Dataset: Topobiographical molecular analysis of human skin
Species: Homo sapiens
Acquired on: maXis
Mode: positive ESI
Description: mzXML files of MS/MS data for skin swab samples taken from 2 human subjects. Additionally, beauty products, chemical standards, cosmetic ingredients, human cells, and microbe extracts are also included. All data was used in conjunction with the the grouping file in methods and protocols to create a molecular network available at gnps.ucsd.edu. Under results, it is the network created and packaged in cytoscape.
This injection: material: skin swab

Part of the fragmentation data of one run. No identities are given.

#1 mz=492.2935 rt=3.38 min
Strong [> 10 %]: [133.085; 177.110; 263.149; 472.285; 480.800; 481.300; 481.800; 483.278; 483.781; 484.280; 489.315; 489.814; 490.315; 492.290]

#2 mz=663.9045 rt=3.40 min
Strong [> 10 %]: [133.085; 663.895]
Weak [≤ 10 %]: [177.111; 349.180; 437.235; 481.261; 652.346; 653.352; 655.375; 655.887; 660.330; 660.838; 661.342; 661.842]

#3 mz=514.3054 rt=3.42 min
Strong [> 10 %]: [133.085; 177.110; 263.146; 285.163; 307.170; 502.812; 503.318; 503.771; 505.289; 511.327; 511.827; 514.298]
Weak [≤ 10 %]: [219.122; 506.291]

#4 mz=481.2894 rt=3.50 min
Strong [> 10 %]: [133.085; 177.111; 195.121; 199.095; 239.148; 283.173; 327.198; 371.223; 415.254; 459.277; 472.279; 473.935; 474.270; 479.255]

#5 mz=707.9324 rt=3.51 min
Strong [> 10 %]: [133.085; 707.923]
Weak [≤ 10 %]: [177.111; 239.149; 261.131; 283.175; 349.183; 393.208; 437.235; 481.263; 525.287; 569.315; 699.409; 699.909]

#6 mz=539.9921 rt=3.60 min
Strong [> 10 %]: [133.085; 177.111; 239.148; 283.175; 415.253; 459.277; 503.304; 525.295; 532.636; 532.972; 536.659; 536.994; 537.960; 538.309]

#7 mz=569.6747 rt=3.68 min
Strong [> 10 %]: [133.085; 177.111; 221.136; 283.174; 327.201; 415.250; 561.987; 562.324; 566.011; 566.346; 567.661; 567.997; 569.669]
Weak [≤ 10 %]: [547.330]

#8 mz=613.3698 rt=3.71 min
Strong [> 10 %]: [133.085; 177.111; 283.173; 371.226; 415.252; 459.278; 503.307; 525.289; 547.334; 610.039; 610.371; 610.710; 611.330; 611.684]

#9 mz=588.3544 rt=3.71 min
Strong [> 10 %]: [133.085; 177.111; 221.136; 393.208; 525.288; 569.313; 580.683; 581.019; 582.334; 582.670; 584.003; 584.341; 584.673; 586.695]

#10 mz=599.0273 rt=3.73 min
Strong [> 10 %]: [133.085; 177.111; 221.137; 283.175; 327.198; 595.354; 595.693; 597.010; 597.344; 599.020]
Weak [≤ 10 %]: [415.251; 459.280; 481.262; 569.319]

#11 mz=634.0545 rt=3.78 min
Strong [> 10 %]: [133.084; 177.109; 221.134; 283.174; 437.233; 569.316; 613.339; 626.701; 628.021; 628.363; 628.700; 631.692; 632.036; 632.375]

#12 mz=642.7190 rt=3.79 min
Strong [> 10 %]: [133.085; 177.112; 221.141; 239.140; 283.171; 437.237; 481.259; 525.285; 536.326; 639.721; 639.871; 640.404; 641.035; 642.712]

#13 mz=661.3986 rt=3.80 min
Strong [> 10 %]: [133.085; 177.111; 481.262; 569.318; 654.060; 654.396; 655.711; 656.050; 656.384; 657.375; 657.724; 658.054; 658.381; 659.746]

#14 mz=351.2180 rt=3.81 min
Strong [> 10 %]: [349.197; 351.214]
Weak [≤ 10 %]: [152.100; 163.074; 168.104; 189.131; 193.083; 229.149; 251.156; 290.182; 324.859; 334.257; 348.156; 349.161]

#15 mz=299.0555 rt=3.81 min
Strong [> 10 %]: [160.973; 255.007; 257.007; 257.245; 279.140; 297.055; 297.146; 299.052]
Weak [≤ 10 %]: [158.977; 178.040; 200.986; 202.982; 237.092; 239.232]

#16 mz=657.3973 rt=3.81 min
Strong [> 10 %]: [133.085; 175.096; 177.111; 221.138; 265.168; 283.176; 327.195; 481.264; 503.298; 525.291; 654.064; 654.393; 655.381; 655.707]

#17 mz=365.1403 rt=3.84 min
Strong [> 10 %]: [107.087; 123.040; 159.065; 163.072; 165.089; 180.980; 191.113; 195.100; 207.135; 234.031; 265.136; 323.108; 347.100; 363.213]

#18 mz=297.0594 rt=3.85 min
Strong [> 10 %]: [107.047; 109.075; 145.122; 158.974; 159.976; 160.971; 176.035; 184.989; 200.986; 239.236; 255.007; 257.247; 258.248; 275.256]

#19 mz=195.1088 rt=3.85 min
Strong [> 10 %]: [95.087; 95.995; 105.033; 106.036; 123.044; 139.049; 177.087]
Weak [≤ 10 %]: [95.004; 119.051; 123.018; 125.034; 135.118; 137.035; 138.166]

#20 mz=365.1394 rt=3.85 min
Strong [> 10 %]: [363.176; 365.136]
Weak [≤ 10 %]: [127.073; 147.998; 151.008; 155.110; 165.091; 184.131; 205.128; 227.061; 269.182; 307.188; 346.217; 362.184]

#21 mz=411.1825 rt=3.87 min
Strong [> 10 %]: [217.082; 218.086]
Weak [≤ 10 %]: [179.003; 195.116; 215.023; 215.084; 223.080; 247.125; 277.210; 287.051; 305.054; 311.121; 355.214; 384.251]

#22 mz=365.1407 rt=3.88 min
Strong [> 10 %]: [141.089; 168.055; 171.092; 180.066; 193.047; 212.129; 223.076; 233.147; 234.119; 292.136; 337.204; 363.180; 363.214; 363.253]

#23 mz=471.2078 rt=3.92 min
Strong [> 10 %]: [261.108; 309.148; 310.150]
Weak [≤ 10 %]: [132.093; 175.094; 179.091; 191.077; 200.128; 222.060; 229.083; 229.121; 275.102; 432.230; 468.308]

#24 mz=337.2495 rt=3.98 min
Strong [> 10 %]: [121.037; 126.053; 139.051; 191.006; 212.199; 218.074; 220.177; 235.186; 257.140; 279.237; 292.061; 304.161; 321.246; 332.217]

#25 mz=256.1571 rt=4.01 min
Strong [> 10 %]: [105.032; 163.074; 164.079]
Weak [≤ 10 %]: [123.118; 125.095; 135.115; 154.006; 212.201; 219.206; 239.129]

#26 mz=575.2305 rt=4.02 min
Strong [> 10 %]: [133.082; 261.106; 262.117; 337.102; 338.107]
Weak [≤ 10 %]: [144.077; 185.093; 263.117; 294.199; 307.087; 335.180; 343.310; 394.229; 518.289]

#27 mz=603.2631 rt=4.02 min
Strong [> 10 %]: [261.106; 365.134; 366.141]
Weak [≤ 10 %]: [99.079; 129.103; 131.071; 184.169; 188.107; 247.102; 262.117; 298.171; 337.105; 363.167; 547.257]

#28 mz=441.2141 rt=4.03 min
Strong [> 10 %]: [117.091; 441.210]
Weak [≤ 10 %]: [170.063; 177.114; 197.082; 217.133; 222.157; 253.056; 423.200; 425.299; 426.372; 438.256; 439.187; 439.234]

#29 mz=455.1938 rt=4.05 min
Strong [> 10 %]: [453.205; 455.187]
Weak [≤ 10 %]: [105.031; 135.089; 193.125; 197.775; 212.161; 245.133; 252.036; 265.139; 320.085; 322.176; 340.255; 435.216]

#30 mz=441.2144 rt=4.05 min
Strong [> 10 %]: [95.027; 107.084; 175.134; 233.171; 235.136; 277.140; 305.122; 307.178; 320.117; 355.266; 359.257; 405.218; 438.727; 439.228]

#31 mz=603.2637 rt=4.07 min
Strong [> 10 %]: [261.109; 365.132; 366.138]
Weak [≤ 10 %]: [142.089; 143.079; 162.985; 197.121; 221.130; 263.110; 277.081; 287.153; 365.196; 410.741; 595.332]

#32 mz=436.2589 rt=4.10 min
Strong [> 10 %]: [213.110; 227.127; 231.123; 232.127; 245.138; 383.199; 401.215; 402.219]
Weak [≤ 10 %]: [92.056; 157.086; 199.024; 228.133; 311.058; 434.220]

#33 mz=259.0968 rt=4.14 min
Strong [> 10 %]: [101.059; 123.117; 133.100; 153.008; 159.070; 163.146; 164.075; 165.122; 181.157; 189.183; 201.190; 217.101; 220.208; 257.249]

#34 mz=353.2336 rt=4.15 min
Strong [> 10 %]: [351.208; 353.230]
Weak [≤ 10 %]: [110.097; 116.997; 121.037; 183.102; 210.225; 215.084; 217.115; 225.085; 297.050; 297.231; 309.174; 346.174]

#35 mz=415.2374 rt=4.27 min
Strong [> 10 %]: [136.085; 138.981; 171.102; 172.101; 189.110; 210.159; 227.127; 261.108; 289.211; 381.252; 383.240; 395.233; 397.220; 413.256]

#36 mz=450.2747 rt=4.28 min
Strong [> 10 %]: [227.127; 245.136; 246.137; 397.219; 415.229; 416.233]
Weak [≤ 10 %]: [109.066; 175.107; 180.098; 189.053; 189.109; 228.132; 398.225; 448.163]

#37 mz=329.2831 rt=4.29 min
Strong [> 10 %]: [149.057; 226.216; 227.219; 286.284]
Weak [≤ 10 %]: [105.032; 123.115; 129.055; 173.131; 177.088; 182.118; 238.060; 246.065; 275.191; 311.216]

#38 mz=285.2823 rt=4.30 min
Strong [> 10 %]: [107.048; 121.097; 133.065; 134.067; 189.129; 201.181; 285.278]
Weak [≤ 10 %]: [151.120; 153.131; 159.113; 179.178; 225.103; 240.235; 283.169]

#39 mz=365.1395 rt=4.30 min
Strong [> 10 %]: [365.135]
Weak [≤ 10 %]: [105.074; 121.044; 127.073; 136.052; 157.137; 159.007; 169.025; 176.116; 184.925; 189.044; 233.186; 348.198; 362.206]

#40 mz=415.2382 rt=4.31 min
Strong [> 10 %]: [125.096; 171.101; 189.108; 227.128; 397.220; 415.232]
Weak [≤ 10 %]: [107.085; 187.097; 228.126; 252.162; 271.224; 377.239; 398.232; 413.204]

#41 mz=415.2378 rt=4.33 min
Strong [> 10 %]: [126.100; 171.098; 189.111; 227.126; 228.130; 245.138; 285.172; 397.216; 398.224; 399.230]
Weak [≤ 10 %]: [135.081; 183.107; 229.127; 233.041]

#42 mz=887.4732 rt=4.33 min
Strong [> 10 %]: [209.097; 452.221; 455.223; 456.227; 457.232; 812.068]
Weak [≤ 10 %]: [97.106; 104.054; 125.053; 211.103; 219.135; 301.098; 603.187; 738.906]

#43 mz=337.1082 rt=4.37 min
Strong [> 10 %]: [335.186; 337.104]
Weak [≤ 10 %]: [146.840; 150.103; 177.085; 180.996; 183.115; 239.996; 268.253; 275.191; 278.230; 319.205; 329.707; 335.216]

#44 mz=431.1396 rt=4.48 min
Strong [> 10 %]: [179.065; 287.053; 340.056; 343.053; 397.211; 429.241; 431.134]
Weak [≤ 10 %]: [135.048; 192.085; 207.064; 286.038; 330.070; 371.035; 401.087]

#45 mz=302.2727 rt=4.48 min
Strong [> 10 %]: [226.215; 227.223; 236.237; 248.233; 259.245; 266.246; 267.250; 284.256]
Weak [≤ 10 %]: [101.056; 138.066; 165.094; 237.235; 249.218; 264.233]

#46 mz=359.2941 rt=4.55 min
Strong [> 10 %]: [105.032; 163.076; 226.215; 227.219]
Weak [≤ 10 %]: [134.080; 164.080; 256.228; 313.236]

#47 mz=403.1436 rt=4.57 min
Strong [> 10 %]: [163.041; 190.054; 226.215; 241.046; 243.104; 269.036; 270.240; 271.242; 284.070; 297.073; 302.076; 329.062; 330.071; 357.059]

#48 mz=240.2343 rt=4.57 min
Strong [> 10 %]: [163.073; 240.232]
Weak [≤ 10 %]: [95.079; 105.033; 138.133; 152.080; 159.050; 164.079; 180.088; 183.180; 197.004; 200.882; 208.939; 235.079]

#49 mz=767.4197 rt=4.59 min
Strong [> 10 %]: [240.231; 365.277; 366.279]
Weak [≤ 10 %]: [126.052; 262.216; 307.271; 308.274; 343.297; 344.294; 365.129; 367.282; 765.577]

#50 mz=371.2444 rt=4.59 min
Strong [> 10 %]: [240.231; 258.158; 371.241]
Weak [≤ 10 %]: [101.056; 123.047; 156.107; 261.131; 318.252]

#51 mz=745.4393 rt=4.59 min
Strong [> 10 %]: [240.231; 241.234; 343.295; 344.295]
Weak [≤ 10 %]: [109.104; 183.173; 187.091; 242.238; 365.284; 381.236; 415.222; 533.406; 534.914; 593.669]

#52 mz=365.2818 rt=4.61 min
Strong [> 10 %]: [262.213; 307.270; 365.277]
Weak [≤ 10 %]: [107.052; 126.052; 157.121; 240.231; 241.232; 251.187; 263.216; 308.272; 321.291; 349.257; 362.770]

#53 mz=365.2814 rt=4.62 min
Strong [> 10 %]: [262.213; 307.272; 365.277]
Weak [≤ 10 %]: [121.041; 126.051; 157.122; 240.231; 241.241; 263.216; 308.277; 349.211; 350.259; 358.688; 362.767]

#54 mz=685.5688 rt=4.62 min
Strong [> 10 %]: [240.231; 241.232; 343.295; 344.297]
Weak [≤ 10 %]: [242.240; 307.263; 345.309; 365.280]

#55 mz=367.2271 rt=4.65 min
Strong [> 10 %]: [121.037; 349.208; 350.210; 364.299; 365.134; 365.275]
Weak [≤ 10 %]: [92.060; 147.117; 162.083; 263.219; 307.274; 333.196; 358.176; 365.191]

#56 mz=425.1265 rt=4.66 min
Strong [> 10 %]: [142.972; 150.139; 226.112; 234.077; 273.179; 284.107; 289.194; 299.123; 395.071; 399.910; 407.355; 410.096; 410.330; 411.105]

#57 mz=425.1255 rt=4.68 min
Strong [> 10 %]: [105.070; 128.066; 190.064; 254.104; 276.168; 365.289; 382.265; 389.232; 391.242; 395.071; 405.238; 410.096; 411.096; 423.227]

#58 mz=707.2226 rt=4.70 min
Strong [> 10 %]: [335.051; 365.099; 366.103]
Weak [≤ 10 %]: [95.083; 133.086; 145.098; 159.117; 166.086; 175.099; 265.175; 336.057; 365.231; 366.143; 430.041]

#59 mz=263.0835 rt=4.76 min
Strong [> 10 %]: [107.048; 155.056; 159.118; 183.053; 189.115; 190.062; 199.194; 205.071; 218.079; 219.094; 221.209; 253.116; 261.108; 261.291]

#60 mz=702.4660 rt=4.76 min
Strong [> 10 %]: [250.251; 260.238; 280.263; 298.273; 316.283; 317.286; 365.154]
Weak [≤ 10 %]: [132.100; 177.112; 218.039; 240.160; 262.254; 279.130; 303.198]
